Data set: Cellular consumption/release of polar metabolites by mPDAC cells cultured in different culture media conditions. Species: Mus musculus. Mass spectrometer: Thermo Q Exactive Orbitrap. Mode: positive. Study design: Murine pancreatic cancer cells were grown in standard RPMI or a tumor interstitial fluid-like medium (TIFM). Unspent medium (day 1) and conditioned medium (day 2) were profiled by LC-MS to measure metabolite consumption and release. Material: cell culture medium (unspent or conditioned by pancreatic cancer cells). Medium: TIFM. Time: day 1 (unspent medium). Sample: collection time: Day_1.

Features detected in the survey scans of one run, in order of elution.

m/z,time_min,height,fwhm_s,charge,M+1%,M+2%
117.104,0.28,4.9e4,16,-,-,-
133.064,0.39,4.1e4,30,-,-,-
104.075,0.51,3.9e4,23,-,-,-
159.492,0.91,4.0e4,38,-,-,-
133.064,0.99,3.9e4,18,-,-,-
104.075,1.14,3.9e4,40,-,-,-
234.918,1.20,6.5e4,89,-,-,-
171.186,1.26,8.0e4,50,-,-,-
518.902,1.32,4.1e4,63,-,-,-
144.983,1.36,6.6e5,101,-,-,-
159.493,1.38,3.8e4,19,-,-,-
146.981,1.40,2.6e5,101,-,-,-
159.488,1.52,3.7e4,9,-,-,-
74.097,1.58,6.2e5,32,-,-,-
157.170,1.74,3.1e5,28,-,-,-
354.337,1.74,3.0e5,95,-,-,-
591.498,1.76,3.5e5,6,-,-,-
480.317,1.78,9.8e5,15,1,48,-
670.653,1.78,8.0e5,14,-,-,-
664.458,1.80,9.7e5,14,1,43,-
836.616,1.80,9.6e5,19,-,-,-
806.696,1.80,6.0e5,9,-,-,-
804.680,1.80,5.4e5,6,-,-,-
79.510,1.80,5.3e5,31,-,-,-
72.814,1.80,4.4e5,7,-,-,-
660.669,1.80,4.2e5,5,-,-,-
70.925,1.80,3.6e5,8,-,-,-
420.320,1.80,3.3e5,7,-,-,-
88.966,1.82,8.9e5,11,-,-,-
159.489,1.82,8.5e5,7,-,-,-
515.415,1.82,8.0e5,21,-,-,-
75.608,1.82,6.5e5,13,-,-,-
91.745,1.82,6.1e5,13,-,-,-
647.460,1.82,6.1e5,21,-,-,-
676.699,1.82,5.7e5,13,-,-,-
674.463,1.82,5.7e5,5,-,-,-
795.773,1.82,5.2e5,9,-,-,-
159.547,1.82,4.6e5,9,-,-,-
818.580,1.82,4.1e5,13,-,-,-
630.568,1.82,3.7e5,12,-,-,-
479.321,1.82,3.6e5,9,-,-,-
167.036,1.82,3.3e5,11,-,-,-
301.950,1.82,3.2e5,6,-,-,-
480.158,1.82,3.1e5,7,-,-,-
85.202,1.82,3.1e5,6,-,-,-
92.304,1.82,2.9e5,6,-,-,-
271.363,1.82,2.7e5,8,-,-,-
433.332,1.82,2.6e5,7,-,-,-
950.635,1.84,8.6e5,13,-,-,-
76.396,1.84,8.4e5,7,-,-,-
548.303,1.84,7.1e5,13,-,-,-
430.390,1.84,7.0e5,13,-,-,-
643.634,1.84,6.2e5,15,-,-,-
451.289,1.84,5.9e5,39,-,-,-
88.519,1.84,5.7e5,8,-,-,-
149.024,1.84,4.4e5,23,-,-,-
79.288,1.84,4.3e5,27,-,-,-
82.513,1.84,4.2e5,7,-,-,-
190.050,1.84,3.7e5,6,-,-,-
439.384,1.84,3.5e5,24,-,-,-
205.923,1.84,3.4e5,5,-,-,-
90.412,1.84,3.2e5,12,-,-,-
206.679,1.84,2.6e5,8,-,-,-
621.311,1.86,9.5e5,6,-,-,-
91.521,1.86,9.2e5,12,-,-,-
82.514,1.86,8.1e5,14,-,-,-
674.684,1.86,7.7e5,14,-,-,-
458.422,1.86,7.7e5,14,-,-,-
806.570,1.86,6.8e5,13,-,-,-
897.720,1.86,6.7e5,29,-,-,-
668.638,1.86,6.4e5,7,-,-,-
656.583,1.86,6.3e5,11,-,-,-
833.243,1.86,6.1e5,13,1,63,-
767.654,1.86,6.1e5,8,-,-,-
758.569,1.86,5.4e5,17,-,-,-
907.262,1.86,5.3e5,9,-,-,-
925.743,1.86,5.1e5,9,-,-,-
806.663,1.86,4.4e5,13,-,-,-
91.297,1.86,4.3e5,6,-,-,-
92.482,1.86,4.3e5,20,-,-,-
87.298,1.86,4.2e5,8,-,-,-
72.814,1.86,4.1e5,9,-,-,-
86.626,1.86,3.6e5,19,-,-,-
769.705,1.86,3.4e5,28,-,-,-
90.187,1.86,3.2e5,8,-,-,-
75.719,1.86,3.2e5,8,-,-,-
506.441,1.86,2.9e5,21,-,-,-
751.623,1.86,2.7e5,16,-,-,-
463.333,1.88,9.3e5,16,-,-,-
688.609,1.88,8.9e5,12,-,-,-
91.855,1.88,8.6e5,15,-,-,-
784.584,1.88,7.7e5,16,-,-,-
854.583,1.88,7.5e5,12,-,-,-
459.352,1.88,7.3e5,16,-,-,-
700.590,1.88,7.1e5,30,-,-,-
424.002,1.88,6.9e5,17,-,-,-
332.288,1.88,6.7e5,27,-,-,-
758.222,1.88,6.4e5,20,-,-,-
865.307,1.88,6.1e5,9,-,-,-
838.631,1.88,5.9e5,17,-,-,-
766.643,1.88,5.4e5,10,-,-,-
732.554,1.88,5.2e5,12,-,-,-
646.663,1.88,4.7e5,16,-,-,-
350.419,1.88,4.5e5,22,-,-,-
636.460,1.88,4.4e5,9,-,-,-
753.794,1.88,4.4e5,26,-,-,-
92.304,1.88,4.4e5,13,-,-,-
82.625,1.88,4.2e5,10,-,-,-
88.631,1.88,4.2e5,11,-,-,-
830.686,1.88,4.2e5,17,-,-,-
221.040,1.88,4.1e5,17,-,-,-
115.618,1.88,3.8e5,22,-,-,-
570.459,1.88,3.8e5,20,-,-,-
384.584,1.88,3.7e5,25,-,-,-
287.217,1.88,2.9e5,17,-,-,-
88.779,1.88,2.7e5,8,-,-,-
103.912,1.88,2.7e5,9,-,-,-
102.889,1.88,2.4e5,6,-,-,-
834.602,1.90,9.1e5,14,-,-,-
449.186,1.90,6.5e5,16,-,-,-
787.605,1.90,6.4e5,12,-,-,-
159.431,1.90,6.0e5,17,-,-,-
523.464,1.90,5.9e5,9,-,-,-
858.771,1.90,5.5e5,21,-,-,-
774.602,1.90,4.7e5,8,-,-,-
294.445,1.90,4.1e5,24,-,-,-
133.074,1.90,4.0e5,22,-,-,-
356.288,1.90,3.9e5,9,-,-,-
109.809,1.90,3.4e5,26,-,-,-
74.852,1.90,3.4e5,16,-,-,-
97.533,1.90,3.4e5,24,-,-,-
81.207,1.90,3.1e5,9,-,-,-
173.116,1.90,2.9e5,24,-,-,-
86.850,1.90,2.4e5,11,-,-,-
504.432,1.92,9.6e5,14,-,-,-
79.289,1.92,8.0e5,27,-,-,-
793.662,1.92,7.0e5,15,-,-,-
706.591,1.92,6.4e5,16,-,-,-
783.573,1.92,6.3e5,20,-,-,-
792.755,1.92,6.2e5,20,-,-,-
906.260,1.92,6.0e5,19,-,-,-
91.407,1.92,5.4e5,13,-,-,-
503.321,1.92,5.1e5,19,-,-,-
405.322,1.92,4.9e5,7,-,-,-
923.728,1.92,4.8e5,19,-,-,-
837.619,1.92,4.8e5,12,-,-,-
216.327,1.92,4.7e5,22,-,-,-
91.969,1.92,4.5e5,14,-,-,-
746.599,1.92,4.5e5,17,-,-,-
294.449,1.92,4.4e5,15,-,-,-
88.741,1.92,4.4e5,21,-,-,-
469.810,1.92,4.4e5,23,-,-,-
921.714,1.92,4.4e5,12,-,-,-
88.855,1.92,4.3e5,14,-,-,-
188.445,1.92,4.2e5,20,-,-,-
91.297,1.92,4.2e5,8,-,-,-
79.622,1.92,4.1e5,14,-,-,-
411.561,1.92,4.0e5,22,-,-,-
250.888,1.92,3.8e5,23,-,-,-
649.681,1.92,3.8e5,16,-,-,-
158.612,1.92,3.7e5,10,-,-,-
136.106,1.92,3.7e5,24,-,-,-
312.402,1.92,3.2e5,30,-,-,-
264.964,1.92,3.2e5,9,-,-,-
86.420,1.92,3.2e5,8,-,-,-
155.740,1.92,3.0e5,22,-,-,-
98.002,1.92,2.9e5,14,-,-,-
146.713,1.92,2.8e5,17,-,-,-
143.322,1.92,2.5e5,7,-,-,-
856.755,1.94,9.8e5,15,-,-,-
76.174,1.94,8.5e5,9,-,-,-
72.702,1.94,6.6e5,13,-,-,-
832.241,1.94,6.4e5,20,-,-,-
854.741,1.94,6.1e5,15,-,-,-
662.514,1.94,5.3e5,21,-,-,-
92.079,1.94,5.0e5,17,-,-,-
523.457,1.94,4.7e5,26,-,-,-
314.278,1.94,4.5e5,21,-,-,-
184.731,1.94,4.1e5,17,-,-,-
149.338,1.94,4.0e5,23,-,-,-
388.343,1.94,4.0e5,15,-,-,-
256.783,1.94,3.8e5,28,-,-,-
752.634,1.94,3.7e5,20,-,-,-
320.608,1.94,3.5e5,21,-,-,-
205.905,1.94,3.4e5,12,-,-,-
83.960,1.94,3.3e5,16,-,-,-
144.157,1.94,3.2e5,24,-,-,-
152.945,1.94,3.0e5,27,-,-,-
82.647,1.94,2.9e5,16,-,-,-
89.217,1.94,2.5e5,26,-,-,-
727.631,1.96,9.4e5,23,-,-,-
832.763,1.96,7.6e5,7,-,-,-
424.365,1.96,7.3e5,17,-,-,-
487.406,1.96,6.9e5,12,-,-,-
835.604,1.96,6.4e5,16,-,-,-
341.306,1.96,5.8e5,23,-,-,-
526.433,1.96,5.8e5,22,-,-,-
408.369,1.96,5.1e5,19,-,-,-
159.550,1.96,5.0e5,19,-,-,-
701.559,1.96,4.5e5,17,-,-,-
